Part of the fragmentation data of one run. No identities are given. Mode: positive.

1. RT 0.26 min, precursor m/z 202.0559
101.008; 240
112.110; 386
117.991; 158
125.984; 199
129.115; 164
129.136; 333
130.082; 175
134.017; 603
137.028; 257
160.048; 462
178.038; 175
179.044; 1000
184.042; 339
193.116; 187

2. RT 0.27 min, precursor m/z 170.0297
86.996; 161
124.024; 369
128.021; 510
142.036; 1000
143.028; 228
147.030; 282
148.013; 188
151.049; 913
151.084; 248
152.029; 510
160.045; 772
161.041; 175
165.012; 181
165.029; 329

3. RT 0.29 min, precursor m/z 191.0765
95.062; 139
98.100; 95
110.073; 81
120.039; 81
122.923; 240
124.882; 70
127.041; 78
144.037; 78
145.041; 78
151.023; 92
158.049; 72
174.014; 159
186.011; 142
191.078; 1000

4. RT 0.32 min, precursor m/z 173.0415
84.082; 49
116.070; 48
128.110; 30
129.097; 44
130.086; 71
132.140; 29
144.035; 35
147.113; 58
155.974; 38
156.052; 31
158.048; 32
158.079; 43
164.105; 29
173.041; 1000

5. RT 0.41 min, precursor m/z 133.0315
85.027; 71
86.064; 51
86.098; 1000
87.025; 81
87.100; 94
88.080; 32
114.054; 34
114.090; 31
123.027; 31
133.032; 987

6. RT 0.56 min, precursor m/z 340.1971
86.098; 396
110.072; 44
129.105; 37
132.101; 1000
133.107; 134
138.059; 45
156.081; 34
157.138; 34
244.125; 53
254.051; 37
280.052; 40
323.100; 37
338.158; 53
340.194; 41

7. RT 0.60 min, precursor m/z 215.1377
84.083; 58
86.098; 63
132.103; 139
132.957; 134
147.122; 63
150.971; 103
153.082; 70
155.971; 90
171.989; 90
173.984; 154
175.948; 56
192.997; 94
209.981; 156
215.137; 1000

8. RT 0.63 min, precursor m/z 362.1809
84.082; 146
132.102; 943
133.111; 122
153.044; 122
164.081; 170
228.135; 188
231.086; 1000
232.083; 131
232.130; 194
233.152; 230
243.108; 143
248.082; 149
319.161; 137
360.148; 125

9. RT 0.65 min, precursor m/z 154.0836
109.989; 110
111.984; 440
114.949; 99
130.016; 99
131.954; 96
131.974; 57
132.959; 617
142.955; 238
142.990; 82
148.966; 60
150.969; 631
154.086; 1000

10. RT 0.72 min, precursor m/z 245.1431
86.095; 571
98.976; 726
129.102; 1000
158.091; 500
169.084; 655
176.985; 595
185.093; 429
195.014; 512
205.149; 429
212.115; 429
220.973; 429
223.122; 452
225.008; 464
243.015; 476

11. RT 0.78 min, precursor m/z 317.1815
110.073; 693
129.102; 708
145.015; 600
147.083; 554
161.098; 661
171.115; 754
187.068; 585
215.139; 1000
217.116; 708
226.066; 615
299.160; 585
300.125; 800
300.152; 661
308.679; 693

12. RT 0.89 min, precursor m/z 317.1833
86.097; 460
101.072; 372
175.119; 297
187.142; 595
200.111; 487
217.094; 331
217.123; 723
239.103; 338
245.033; 331
256.162; 297
298.149; 345
299.158; 777
315.179; 831
317.179; 1000

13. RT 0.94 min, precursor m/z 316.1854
116.072; 235
129.105; 120
171.115; 104
187.144; 241
201.122; 113
213.121; 131
217.116; 729
256.095; 158
272.167; 102
278.006; 104
299.164; 142
308.176; 135
314.170; 1000
316.189; 677

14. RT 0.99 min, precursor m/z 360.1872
159.095; 215
182.054; 250
216.099; 310
225.098; 265
226.092; 220
232.127; 265
234.122; 205
243.113; 200
244.097; 375
331.214; 205
342.181; 885
343.162; 610
344.151; 215
360.190; 1000

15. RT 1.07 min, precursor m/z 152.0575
110.975; 60
115.015; 130
116.934; 98
135.037; 51
135.987; 82
137.061; 70
152.054; 1000

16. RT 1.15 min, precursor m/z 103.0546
96.048; 45
103.054; 1000

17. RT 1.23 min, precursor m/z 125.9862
84.960; 1000
102.966; 92

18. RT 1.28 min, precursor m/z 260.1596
83.060; 102
84.045; 63
86.097; 120
129.066; 84
132.103; 124
157.132; 57
177.007; 137
195.022; 63
197.128; 365
198.134; 69
242.149; 1000
243.134; 600
244.133; 64
260.163; 624

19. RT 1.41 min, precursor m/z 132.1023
86.097; 931
132.102; 1000

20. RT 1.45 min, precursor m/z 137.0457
92.056; 54
97.956; 114
113.019; 121
120.982; 82
137.044; 1000

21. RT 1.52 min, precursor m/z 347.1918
118.085; 292
140.070; 506
184.107; 370
185.089; 232
212.098; 148
213.083; 229
219.135; 263
230.110; 135
312.155; 132
329.181; 832
330.167; 337
330.192; 195
345.207; 112
347.189; 1000

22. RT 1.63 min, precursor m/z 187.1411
84.083; 270
86.097; 1000
98.976; 177
100.077; 169
112.086; 97
118.088; 214
129.100; 138
130.087; 366
132.098; 142
134.991; 109
140.999; 138
147.110; 412
148.114; 99
156.049; 99

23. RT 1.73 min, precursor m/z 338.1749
88.041; 190
141.067; 107
159.076; 1000
175.118; 254
187.071; 661
188.072; 77
202.084; 115
271.179; 77
288.204; 83
320.656; 156
321.158; 99
329.170; 333
329.669; 170
338.177; 401

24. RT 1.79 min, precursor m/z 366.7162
101.073; 114
136.076; 227
159.079; 117
173.128; 1000
174.130; 77
186.087; 83
201.123; 593
202.126; 109
203.102; 477
246.180; 80
261.122; 143
287.136; 181
357.709; 207
366.715; 320

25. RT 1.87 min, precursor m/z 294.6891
84.046; 115
86.097; 1000
101.071; 75
120.082; 94
129.103; 109
130.084; 74
136.077; 89
173.128; 192
187.141; 94
215.139; 110
257.159; 130
258.146; 108
275.169; 115
294.689; 399

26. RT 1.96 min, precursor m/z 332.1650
86.096; 732
114.055; 667
120.081; 601
175.119; 561
185.163; 623
186.121; 597
213.159; 645
214.116; 703
302.127; 656
317.111; 769
322.188; 593
324.153; 575
324.666; 549
332.168; 1000

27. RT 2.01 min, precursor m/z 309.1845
86.097; 1000
87.100; 74
158.092; 46
173.128; 148
175.118; 168
187.144; 243
215.138; 318
216.141; 43
269.123; 60
287.134; 53
300.179; 116
300.680; 57
304.160; 104
309.184; 837

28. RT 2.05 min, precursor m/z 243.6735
86.098; 851
110.072; 409
112.085; 442
126.054; 260
133.032; 464
147.114; 674
171.150; 1000
175.119; 834
177.957; 249
195.084; 254
199.106; 321
199.143; 309
242.084; 585
242.172; 359

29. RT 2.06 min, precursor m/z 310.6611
86.098; 887
87.059; 191
116.072; 322
120.079; 170
136.077; 302
141.067; 172
147.113; 157
187.145; 162
215.139; 304
228.096; 183
302.148; 515
304.165; 155
309.144; 178
310.661; 1000

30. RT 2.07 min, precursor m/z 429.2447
86.098; 58
110.071; 38
143.084; 63
187.107; 51
197.090; 74
215.141; 97
225.084; 58
236.115; 45
315.167; 42
316.157; 62
356.182; 38
409.216; 77
427.250; 105
429.245; 1000

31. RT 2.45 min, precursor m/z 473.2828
86.099; 537
120.083; 227
143.119; 180
173.093; 283
197.130; 183
215.114; 194
215.138; 441
245.148; 207
357.192; 180
361.204; 245
361.709; 245
471.246; 180
471.751; 183
473.282; 1000

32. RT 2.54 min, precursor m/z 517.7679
86.097; 84
110.071; 53
133.061; 54
213.087; 40
229.158; 45
230.113; 1000
231.115; 43
292.108; 42
407.209; 47
482.199; 67
514.284; 37
515.286; 80
516.267; 38
517.768; 85

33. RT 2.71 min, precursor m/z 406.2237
84.083; 115
86.098; 160
104.055; 111
120.081; 1000
121.083; 101
147.112; 106
233.163; 351
234.168; 90
261.160; 248
288.103; 93
397.221; 83
397.724; 113
404.209; 70
406.223; 814

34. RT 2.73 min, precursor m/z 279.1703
86.098; 615
112.113; 31
120.081; 1000
121.084; 85
166.086; 123
167.083; 34
182.081; 38
201.130; 33
209.100; 60
261.156; 37
270.086; 33
279.172; 755

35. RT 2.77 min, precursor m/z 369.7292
86.098; 294
110.072; 456
116.070; 282
118.087; 244
167.096; 147
195.088; 145
201.123; 181
223.160; 202
231.174; 222
232.116; 143
272.168; 141
296.136; 762
297.193; 173
369.726; 1000

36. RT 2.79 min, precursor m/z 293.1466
120.080; 123
123.121; 88
138.057; 90
155.161; 96
160.055; 82
167.095; 84
173.130; 78
196.093; 115
202.107; 94
226.164; 82
228.096; 117
252.159; 80
291.123; 131
293.145; 1000

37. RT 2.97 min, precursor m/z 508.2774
86.098; 444
116.070; 185
120.083; 240
136.072; 210
199.139; 200
213.125; 786
221.126; 671
306.143; 346
377.174; 260
385.223; 283
505.273; 300
506.229; 192
506.274; 265
508.280; 1000

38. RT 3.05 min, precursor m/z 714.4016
171.113; 55
187.142; 60
215.138; 680
216.141; 55
254.149; 95
272.158; 63
330.167; 172
357.250; 97
387.187; 99
482.259; 59
500.271; 258
601.321; 56
712.434; 57
714.405; 1000

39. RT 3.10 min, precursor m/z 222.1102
84.959; 109
116.071; 128
117.068; 140
151.005; 147
178.031; 113
187.029; 106
188.130; 140
199.125; 106
200.182; 106
202.054; 121
202.137; 113
205.085; 121
218.116; 166
222.112; 1000

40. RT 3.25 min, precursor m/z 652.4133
116.072; 482
120.083; 434
137.080; 237
177.111; 229
213.119; 201
275.149; 213
326.176; 197
549.322; 205
564.239; 201
635.390; 293
636.390; 201
649.332; 301
650.343; 482
652.406; 1000

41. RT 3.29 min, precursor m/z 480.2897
86.098; 557
120.083; 190
183.114; 129
185.165; 828
186.168; 121
200.139; 179
213.159; 682
214.165; 158
217.119; 228
227.175; 237
327.199; 144
373.222; 129
374.214; 189
480.289; 1000

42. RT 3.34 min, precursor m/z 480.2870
86.098; 533
139.051; 267
173.130; 256
180.104; 463
213.121; 363
213.158; 448
217.116; 418
227.177; 593
228.173; 311
354.158; 263
375.102; 1000
477.191; 337
478.248; 374
480.283; 796

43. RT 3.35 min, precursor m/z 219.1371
121.061; 193
149.089; 85
149.129; 85
161.059; 96
162.068; 115
163.079; 141
177.090; 207
187.080; 126
201.038; 85
206.059; 100
207.073; 96
210.076; 96
214.144; 119
219.136; 1000

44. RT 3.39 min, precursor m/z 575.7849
104.054; 162
120.081; 1000
225.174; 152
265.154; 384
266.157; 85
343.195; 107
385.220; 267
386.219; 101
390.173; 93
443.710; 113
517.243; 332
517.744; 171
518.243; 88
575.785; 268

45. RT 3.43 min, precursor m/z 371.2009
125.076; 525
130.062; 500
157.132; 706
159.094; 656
162.066; 775
165.018; 469
180.139; 1000
185.132; 688
187.110; 625
193.010; 581
194.155; 694
256.141; 675
323.052; 481
369.232; 544

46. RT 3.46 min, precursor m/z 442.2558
86.097; 488
116.071; 804
120.078; 501
200.128; 358
201.130; 482
213.161; 292
215.140; 653
228.123; 730
326.207; 320
327.190; 1000
439.288; 405
440.250; 545
440.298; 837
442.252; 537

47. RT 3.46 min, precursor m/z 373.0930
86.098; 362
120.083; 459
129.068; 211
130.042; 405
131.048; 326
157.132; 283
162.070; 380
165.021; 509
193.015; 416
323.051; 685
355.090; 358
371.160; 351
371.253; 764
373.092; 1000

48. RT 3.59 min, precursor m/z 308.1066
113.061; 45
116.070; 53
130.066; 1000
131.068; 74
171.079; 74
171.107; 48
196.134; 231
205.032; 45
205.126; 53
261.144; 65
263.153; 53
293.216; 89
298.145; 58
308.102; 277

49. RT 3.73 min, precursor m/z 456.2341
86.098; 64
116.070; 1000
197.096; 70
214.109; 72
215.142; 74
230.155; 60
245.181; 70
263.137; 68
313.177; 89
341.167; 354
342.178; 122
360.184; 66
454.216; 109
454.271; 105

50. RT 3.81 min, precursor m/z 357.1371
112.119; 130
133.100; 152
143.083; 145
147.084; 130
187.144; 167
201.099; 125
229.157; 409
233.133; 152
275.164; 1000
276.165; 217
296.159; 125
339.208; 160
339.237; 222
355.150; 125

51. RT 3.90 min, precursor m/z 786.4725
86.097; 167
200.140; 668
228.133; 590
239.107; 151
242.149; 167
270.114; 240
329.181; 277
341.222; 431
367.165; 175
556.311; 172
559.375; 165
669.397; 219
670.395; 159
786.470; 1000

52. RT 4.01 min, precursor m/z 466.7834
86.097; 340
120.080; 316
157.133; 749
185.128; 1000
211.143; 279
217.131; 296
244.164; 425
245.127; 482
271.208; 300
298.212; 939
318.178; 271
374.729; 328
464.278; 348
466.785; 441

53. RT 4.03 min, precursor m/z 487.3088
86.099; 1000
116.069; 263
163.145; 277
173.126; 652
201.123; 981
245.129; 291
257.182; 404
274.114; 286
300.196; 756
307.244; 347
358.215; 282
450.272; 446
451.274; 625
485.277; 357

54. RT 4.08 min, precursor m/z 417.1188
131.050; 105
132.057; 214
160.054; 140
161.060; 396
175.075; 84
177.055; 83
179.034; 124
191.068; 113
192.078; 270
207.029; 187
367.082; 470
368.086; 124
399.105; 179
417.119; 1000

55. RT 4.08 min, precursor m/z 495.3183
86.099; 40
116.071; 84
156.138; 37
184.071; 103
184.133; 67
197.127; 36
213.122; 1000
214.126; 83
283.202; 36
312.191; 140
380.258; 48
454.206; 31
482.200; 67
495.314; 53

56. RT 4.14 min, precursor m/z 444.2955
85.028; 51
95.086; 41
109.067; 39
201.169; 38
205.161; 39
223.167; 83
253.105; 63
387.103; 33
406.127; 32
426.273; 66
427.289; 36
442.235; 67
442.289; 62
444.297; 1000

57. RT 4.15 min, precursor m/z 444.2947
86.098; 48
123.080; 57
133.101; 48
135.080; 57
173.129; 75
211.124; 50
236.096; 73
253.110; 77
327.217; 61
388.212; 49
427.267; 56
442.240; 84
442.286; 70
444.293; 1000

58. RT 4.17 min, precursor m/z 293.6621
83.087; 419
151.113; 904
189.115; 302
191.105; 500
193.099; 309
220.121; 309
223.116; 890
232.122; 500
241.124; 1000
242.121; 397
250.131; 456
253.134; 750
275.192; 404
277.217; 794

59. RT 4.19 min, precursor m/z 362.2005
109.102; 116
116.074; 135
131.089; 94
169.126; 92
194.153; 137
222.148; 448
254.253; 118
268.193; 772
289.222; 101
316.189; 197
317.218; 120
326.156; 182
342.218; 101
362.200; 1000

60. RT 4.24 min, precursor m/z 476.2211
106.055; 54
120.078; 44
127.088; 42
141.069; 47
159.075; 156
164.039; 41
213.122; 1000
214.120; 60
264.105; 45
313.179; 64
329.150; 69
425.216; 50
451.164; 92
474.251; 83

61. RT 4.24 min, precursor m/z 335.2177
138.057; 145
147.082; 293
192.061; 141
251.145; 163
270.196; 171
290.181; 156
305.211; 182
315.194; 190
317.209; 1000
318.207; 278
319.215; 186
333.168; 182
333.187; 205
333.213; 156

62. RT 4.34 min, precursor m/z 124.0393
80.052; 51
124.039; 1000

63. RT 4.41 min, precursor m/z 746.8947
86.096; 280
120.082; 223
168.143; 200
199.177; 327
200.184; 140
227.180; 147
295.201; 150
318.185; 238
349.166; 150
432.247; 250
584.265; 223
634.318; 145
745.369; 195
746.899; 1000

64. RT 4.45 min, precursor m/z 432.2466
97.066; 48
164.085; 58
176.141; 50
207.116; 51
236.124; 147
323.206; 64
335.191; 116
356.265; 52
393.242; 57
413.281; 50
429.736; 49
430.222; 121
430.285; 118
432.250; 1000

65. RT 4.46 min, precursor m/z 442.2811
86.097; 50
123.081; 46
157.104; 43
161.131; 45
163.092; 46
185.132; 141
186.134; 42
221.152; 99
241.171; 52
347.185; 101
351.230; 41
387.249; 70
423.261; 43
442.281; 1000

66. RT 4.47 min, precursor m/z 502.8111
86.097; 441
120.083; 212
136.077; 203
161.097; 194
187.142; 897
215.137; 553
243.143; 185
257.191; 262
328.223; 256
369.237; 221
409.232; 232
500.208; 226
501.307; 282
502.811; 1000

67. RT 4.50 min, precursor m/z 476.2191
117.037; 1000
118.043; 111
119.033; 97
136.074; 107
186.095; 342
213.124; 197
214.087; 752
217.134; 86
277.217; 90
361.157; 625
362.154; 120
474.212; 106
474.277; 92
474.336; 116

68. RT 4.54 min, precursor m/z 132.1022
86.098; 1000
113.963; 69
132.104; 958

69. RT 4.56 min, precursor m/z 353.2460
140.143; 263
159.116; 239
169.102; 409
171.117; 267
179.150; 194
183.154; 198
197.134; 296
211.145; 401
294.241; 324
297.142; 198
335.236; 275
336.235; 239
351.216; 348
353.245; 1000

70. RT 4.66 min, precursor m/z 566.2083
409.202; 133
427.216; 361
428.219; 77
445.227; 485
446.230; 184
447.229; 31
463.236; 87
525.179; 291
526.190; 45
543.193; 1000
544.198; 252
545.191; 60

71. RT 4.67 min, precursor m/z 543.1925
159.114; 143
371.247; 227
409.206; 325
427.213; 541
428.224; 177
443.186; 468
445.223; 726
446.232; 241
463.233; 168
467.310; 241
525.186; 272
541.152; 359
541.287; 165
543.191; 1000

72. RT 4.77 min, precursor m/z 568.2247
393.209; 290
411.220; 596
412.227; 142
429.229; 315
447.242; 307
448.245; 87
465.251; 88
491.181; 100
509.188; 100
527.199; 753
528.201; 200
545.209; 1000
546.214; 165
547.212; 128

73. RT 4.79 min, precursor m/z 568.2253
393.211; 265
411.220; 441
412.221; 111
429.231; 400
430.236; 88
447.243; 245
465.252; 102
509.189; 99
527.199; 670
528.202; 165
529.198; 69
545.208; 1000
546.209; 206
547.209; 140

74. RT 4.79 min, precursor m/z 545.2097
180.103; 134
355.263; 718
373.267; 317
393.212; 322
411.220; 460
413.229; 146
427.198; 255
429.230; 300
429.299; 151
447.237; 230
451.334; 136
527.195; 404
528.196; 139
545.206; 1000

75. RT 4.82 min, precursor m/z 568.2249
393.209; 150
394.214; 52
411.220; 300
412.226; 89
429.232; 197
430.231; 78
447.240; 196
509.187; 68
527.198; 446
528.200; 133
529.199; 45
545.210; 1000
546.212; 219
547.212; 70

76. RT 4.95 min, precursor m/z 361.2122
116.070; 198
145.032; 154
163.145; 194
165.091; 353
202.125; 639
223.108; 150
230.116; 1000
231.124; 189
257.163; 207
281.229; 163
301.148; 163
344.204; 207
359.236; 370
361.214; 538

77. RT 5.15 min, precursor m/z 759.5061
223.146; 84
305.212; 499
306.214; 73
333.210; 153
338.256; 68
343.263; 69
351.217; 558
352.223; 129
355.190; 214
355.263; 481
356.266; 171
373.275; 1000
374.283; 189
391.289; 216

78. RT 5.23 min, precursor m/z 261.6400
96.955; 63
116.041; 60
166.082; 84
182.094; 88
186.137; 70
191.098; 124
199.068; 64
205.102; 157
214.111; 97
223.118; 412
232.118; 349
241.128; 1000
241.174; 69
250.133; 219

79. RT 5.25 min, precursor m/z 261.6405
109.102; 156
123.079; 94
154.060; 94
155.058; 97
202.079; 91
205.118; 81
223.119; 509
232.121; 284
241.126; 1000
243.862; 100
250.132; 291
251.133; 81
253.139; 103
254.207; 88

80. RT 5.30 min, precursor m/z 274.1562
131.084; 382
147.123; 343
153.127; 686
154.994; 431
176.054; 363
181.125; 353
191.109; 696
209.114; 402
224.125; 1000
227.129; 833
233.130; 579
261.130; 363
263.151; 696
264.130; 353

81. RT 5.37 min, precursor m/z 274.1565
85.066; 695
174.102; 695
176.115; 644
187.066; 576
196.097; 712
201.164; 678
205.089; 983
236.139; 983
242.138; 796
254.136; 1000
255.151; 780
263.150; 932
264.111; 610
272.155; 864

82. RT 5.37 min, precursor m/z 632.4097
159.122; 376
175.149; 261
271.148; 214
337.248; 393
355.259; 1000
356.271; 389
373.268; 342
411.215; 389
429.237; 641
447.243; 641
465.246; 278
466.248; 218
614.922; 308
632.415; 851

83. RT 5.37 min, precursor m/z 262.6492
147.050; 107
169.069; 122
176.075; 181
180.048; 107
215.119; 221
218.161; 111
224.122; 1000
232.127; 118
233.130; 517
233.266; 111
242.137; 424
247.136; 118
255.211; 122
261.129; 251

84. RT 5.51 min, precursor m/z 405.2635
135.117; 193
145.101; 354
147.116; 197
159.118; 248
161.132; 190
341.248; 353
353.247; 483
355.264; 472
359.259; 280
369.241; 423
371.257; 552
373.271; 423
387.253; 1000
405.266; 649

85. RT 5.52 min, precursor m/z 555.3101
85.030; 56
119.086; 40
130.051; 59
144.103; 34
185.132; 36
333.199; 47
465.244; 59
499.738; 31
539.282; 39
552.332; 31
553.271; 32
553.323; 32
553.409; 32
555.311; 1000

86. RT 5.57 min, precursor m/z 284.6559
136.050; 136
141.062; 152
167.037; 136
188.094; 118
196.086; 207
215.122; 149
223.116; 898
232.120; 1000
241.130; 214
253.139; 300
262.143; 390
263.078; 118
271.140; 167
274.153; 232

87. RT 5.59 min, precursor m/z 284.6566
147.046; 160
167.033; 322
195.087; 151
201.100; 117
205.108; 218
214.113; 383
223.119; 895
232.123; 1000
241.128; 488
250.130; 207
253.137; 659
262.143; 396
271.147; 169
273.147; 273

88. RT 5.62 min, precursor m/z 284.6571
147.041; 248
168.043; 190
173.051; 131
179.097; 150
187.079; 131
214.112; 336
223.119; 1000
224.115; 223
232.124; 525
241.129; 639
259.135; 131
261.030; 146
262.146; 339
265.873; 135

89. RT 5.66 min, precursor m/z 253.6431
129.063; 487
141.068; 658
170.077; 619
180.098; 474
183.085; 540
185.051; 566
187.041; 513
206.110; 697
214.106; 566
215.121; 869
224.122; 684
234.132; 619
242.135; 1000
251.138; 579

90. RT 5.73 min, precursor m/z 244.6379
152.066; 61
160.123; 47
169.063; 43
170.076; 99
178.094; 48
183.090; 54
190.086; 44
197.105; 43
207.119; 42
212.086; 48
215.117; 129
224.125; 583
233.130; 1000
242.135; 940

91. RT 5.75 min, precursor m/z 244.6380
145.103; 119
170.075; 63
185.068; 68
192.045; 65
206.111; 141
207.131; 110
215.119; 190
224.089; 70
224.124; 421
225.152; 74
231.069; 102
233.054; 106
233.126; 495
242.136; 1000

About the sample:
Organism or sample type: Mus musculus
Mass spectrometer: maXis
Preparation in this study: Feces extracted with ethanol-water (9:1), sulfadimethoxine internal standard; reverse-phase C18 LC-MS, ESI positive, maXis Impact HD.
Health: NASH, obesity, no IgA
Method: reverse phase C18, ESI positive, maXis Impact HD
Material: feces
Strain: C57Bl/6
Antibiotics: none
Treatment: high-fat diet
Genotype: Iga knockout
Time: 6 months
Extract: ethanol-water (9:1)
Title: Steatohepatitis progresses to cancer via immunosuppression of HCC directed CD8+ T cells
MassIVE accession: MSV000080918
